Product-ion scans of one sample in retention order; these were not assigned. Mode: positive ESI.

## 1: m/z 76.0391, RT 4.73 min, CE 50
(48.5720,272), (76.0394,999).

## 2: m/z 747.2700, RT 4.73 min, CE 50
(93.0197,58), (208.2425,73), (271.1436,69), (393.0089,78), (483.1291,118), (497.1440,315), (498.1503,589), (557.1605,784), (616.1750,999).

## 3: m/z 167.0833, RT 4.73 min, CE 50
(104.0574,108), (120.0807,132), (121.0843,999).

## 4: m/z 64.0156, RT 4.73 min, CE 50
(60.0549,999), (62.2763,897), (62.2990,940).

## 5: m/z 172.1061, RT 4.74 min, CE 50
(109.0742,96), (126.1008,999).

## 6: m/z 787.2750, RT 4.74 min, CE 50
(99.0410,67), (216.1074,74), (483.1299,87), (497.1415,420), (498.1516,633), (557.1620,778), (616.1743,999).

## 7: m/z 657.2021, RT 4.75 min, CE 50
(78.0246,881), (114.9897,839), (163.8069,999), (217.2328,972), (370.8538,946).

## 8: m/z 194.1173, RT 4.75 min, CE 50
(46.7625,244), (58.0652,398), (62.4403,277), (70.6007,224), (95.2195,297), (95.2631,291), (101.5450,251), (131.8849,306), (135.0441,999), (178.4556,276).

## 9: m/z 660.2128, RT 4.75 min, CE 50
(100.9370,143), (286.7153,142), (300.0775,137), (387.8962,158), (434.2461,159), (436.8378,140), (497.1403,325), (498.1486,697), (557.1641,910), (616.1764,999).

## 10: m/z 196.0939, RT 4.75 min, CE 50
(49.0089,657), (51.9843,709), (67.5470,642), (152.0571,999), (174.3291,717).

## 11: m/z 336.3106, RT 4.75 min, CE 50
(73.9272,867), (80.9587,911), (83.9419,868), (89.0596,966), (218.2240,999).

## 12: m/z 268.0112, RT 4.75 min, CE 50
(57.8568,185), (62.1397,173), (64.5203,180), (136.0618,999), (153.0604,181).

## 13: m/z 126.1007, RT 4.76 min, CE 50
(99.0901,68), (109.0742,341), (116.8908,18), (126.1009,999).

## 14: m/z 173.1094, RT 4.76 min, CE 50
(93.5194,147), (122.7595,149), (126.1012,509), (127.1048,999).

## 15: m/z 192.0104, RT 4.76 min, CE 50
(45.0334,999), (60.0808,862), (66.0290,398), (178.2054,457).

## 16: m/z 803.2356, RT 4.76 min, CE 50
(84.0935,189), (222.9539,223), (255.7883,190), (498.1515,357), (521.1415,999), (536.5146,193), (546.7278,241), (594.1678,633), (638.1537,268), (656.1689,363), (726.8660,209).

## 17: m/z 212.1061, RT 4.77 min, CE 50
(58.0652,999), (72.9939,337), (95.0633,387), (158.0761,516), (168.0694,614).

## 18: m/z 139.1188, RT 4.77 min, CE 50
(46.0643,47), (47.0532,123), (92.1101,999), (121.0399,49), (139.1226,196).

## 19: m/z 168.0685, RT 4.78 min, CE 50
(105.0617,108), (120.0806,999), (121.0843,214), (122.0606,137), (122.0884,705), (150.0552,380), (165.1675,97), (168.0686,405).

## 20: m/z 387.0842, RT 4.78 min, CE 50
(71.0326,513), (80.9232,496), (100.8702,471), (175.9996,724), (194.0112,722), (223.0145,999).

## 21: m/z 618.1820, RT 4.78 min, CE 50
(499.1511,390), (500.1482,641), (501.1425,999), (560.1669,970), (583.6208,127).

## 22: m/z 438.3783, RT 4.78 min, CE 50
(89.0596,949), (89.0887,899), (111.0641,869), (170.0774,965), (425.8812,999).

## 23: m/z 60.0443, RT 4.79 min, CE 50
(42.0338,16), (43.0178,360), (60.0443,999).

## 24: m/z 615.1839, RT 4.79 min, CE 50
(229.7689,63), (481.1269,87), (482.1330,115), (495.1430,73), (496.1517,490), (497.1545,569), (498.1508,155), (556.1713,631), (557.1682,74), (615.1840,999).

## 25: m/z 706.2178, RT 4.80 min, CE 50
(173.1582,290), (443.7708,331), (498.1527,473), (557.1656,537), (616.1772,999).

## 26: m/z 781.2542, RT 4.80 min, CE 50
(482.1202,56), (483.1265,142), (497.1419,394), (498.1494,645), (557.1628,869), (616.1760,999).

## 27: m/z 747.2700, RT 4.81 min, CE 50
(258.3170,44), (482.1181,58), (483.1268,138), (484.3590,43), (497.1404,359), (498.1505,521), (557.1631,849), (557.2636,76), (616.1755,999), (616.3019,69).

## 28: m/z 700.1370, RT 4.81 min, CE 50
(167.8648,980), (334.8537,999), (336.6960,947), (604.8657,989).

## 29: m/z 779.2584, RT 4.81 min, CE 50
(171.1891,202), (223.8252,159), (328.8884,205), (481.1388,166), (495.1432,259), (496.1518,794), (555.1694,844), (614.1832,999).

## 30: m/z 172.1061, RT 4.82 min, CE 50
(109.0743,111), (126.1008,999).

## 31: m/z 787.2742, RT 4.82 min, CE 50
(267.2557,87), (483.1202,101), (497.1391,387), (498.1514,574), (557.1640,781), (616.1765,999).

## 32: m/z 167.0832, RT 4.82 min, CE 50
(104.0575,115), (120.0807,147), (121.0842,999).

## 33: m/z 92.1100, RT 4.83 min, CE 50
(44.0486,450), (47.0534,999), (47.2036,417), (50.1712,461), (56.4503,402), (92.1102,777).

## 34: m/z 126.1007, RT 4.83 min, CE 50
(71.0322,16), (81.0532,14), (99.0900,72), (109.0743,309), (126.1008,999).

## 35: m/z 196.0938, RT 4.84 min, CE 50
(54.2686,430), (65.4368,423), (69.1052,461), (123.0409,433), (134.0796,470), (152.0570,999).

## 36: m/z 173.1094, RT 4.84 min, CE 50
(45.9670,143), (66.0149,130), (126.1009,542), (127.1052,999).

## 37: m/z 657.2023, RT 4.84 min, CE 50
(98.9736,896), (100.6554,870), (170.7331,999), (252.4441,850).

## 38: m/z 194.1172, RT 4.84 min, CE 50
(58.0651,459), (63.0191,385), (135.0445,931), (187.0635,408), (194.1186,999).

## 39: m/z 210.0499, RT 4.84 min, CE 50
(70.0872,958), (145.4681,999).

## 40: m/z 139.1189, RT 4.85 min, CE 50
(46.0644,46), (47.0531,122), (92.1102,999), (139.1219,99).

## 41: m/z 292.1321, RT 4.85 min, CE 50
(60.0808,999), (99.0679,215), (157.0430,499), (160.0609,190), (201.0341,423).

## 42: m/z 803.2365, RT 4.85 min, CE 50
(94.8836,316), (496.1379,264), (497.1442,332), (498.1556,455), (521.1425,999), (594.1767,396), (656.1649,478), (692.7648,256).

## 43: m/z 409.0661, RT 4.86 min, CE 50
(51.6137,836), (81.2328,999), (89.6744,772), (91.1907,814), (92.7938,764), (97.0644,850).

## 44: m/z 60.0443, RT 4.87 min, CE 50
(43.0178,368), (60.0443,999).

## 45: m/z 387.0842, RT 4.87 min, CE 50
(120.0814,658), (167.0012,559), (176.0022,738), (177.0088,941), (178.0176,532), (223.0152,999).

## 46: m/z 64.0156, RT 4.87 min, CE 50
(48.9155,999), (52.9300,874).

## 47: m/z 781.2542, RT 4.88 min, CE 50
(468.1031,42), (482.1174,54), (483.1258,137), (497.1422,350), (498.1499,582), (557.1629,763), (616.1760,999).

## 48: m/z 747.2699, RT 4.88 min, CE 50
(482.1203,52), (483.1266,92), (497.1431,359), (498.1500,528), (557.1630,768), (616.1768,999).

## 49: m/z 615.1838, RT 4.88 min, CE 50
(66.9808,66), (255.1189,76), (448.2100,81), (481.1282,115), (495.1434,135), (496.1498,459), (497.1561,812), (498.1506,85), (508.8617,80), (556.1686,743), (615.1859,999).

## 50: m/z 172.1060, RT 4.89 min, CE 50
(109.0743,98), (126.1009,999).

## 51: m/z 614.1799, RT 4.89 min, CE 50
(376.8160,32), (465.0980,34), (466.1078,84), (480.1256,101), (481.1322,128), (495.1470,552), (496.1551,725), (555.1682,790), (555.2761,44), (614.1810,999).

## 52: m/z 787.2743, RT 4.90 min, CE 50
(316.7553,89), (433.0226,81), (483.1239,102), (497.1404,350), (498.1484,514), (557.1642,749), (616.1757,999).

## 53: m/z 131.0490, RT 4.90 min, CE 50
(40.0450,40), (44.0494,119), (86.0963,999), (103.0541,802).

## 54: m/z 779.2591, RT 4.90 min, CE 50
(495.1484,330), (496.1544,597), (555.1640,766), (614.1760,999), (682.5001,176).

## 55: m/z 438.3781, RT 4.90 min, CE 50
(53.1594,718), (56.4062,688), (66.2120,722), (68.5543,634), (89.0594,999), (190.3811,905), (336.5465,658), (374.7383,721).

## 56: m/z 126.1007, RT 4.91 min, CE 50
(72.0259,14), (97.0743,35), (99.0899,53), (109.0742,313), (126.1008,999).

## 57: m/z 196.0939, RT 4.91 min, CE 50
(45.0448,999), (49.9802,606), (100.9785,628), (152.0565,993).

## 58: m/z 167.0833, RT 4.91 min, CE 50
(104.0574,111), (120.0807,130), (121.0842,999).

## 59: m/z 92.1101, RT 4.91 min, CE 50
(44.0486,211), (46.0643,547), (47.0531,999), (92.1102,616).

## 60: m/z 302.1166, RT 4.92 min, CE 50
(58.0435,571), (102.8778,668), (139.0322,999), (167.0268,742), (199.0537,811).

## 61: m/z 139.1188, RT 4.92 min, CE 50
(46.0642,50), (47.0531,141), (92.1101,999), (139.1206,68).

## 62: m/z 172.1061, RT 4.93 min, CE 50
(60.8899,125), (67.0435,128), (94.0783,167), (98.0184,115), (110.0784,146), (126.1007,730), (127.1052,999), (148.8403,121).

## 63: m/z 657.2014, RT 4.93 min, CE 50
(82.8336,999), (98.1996,792), (100.0629,862), (105.7224,767), (106.7782,855).

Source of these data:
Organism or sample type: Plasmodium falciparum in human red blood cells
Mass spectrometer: Thermo Orbitrap Exploris 240
Health: infected
Treatment: vehicle (DMSO)
Strain: PfD7-GFP
Material: red blood cells
Time: 12 h
Sample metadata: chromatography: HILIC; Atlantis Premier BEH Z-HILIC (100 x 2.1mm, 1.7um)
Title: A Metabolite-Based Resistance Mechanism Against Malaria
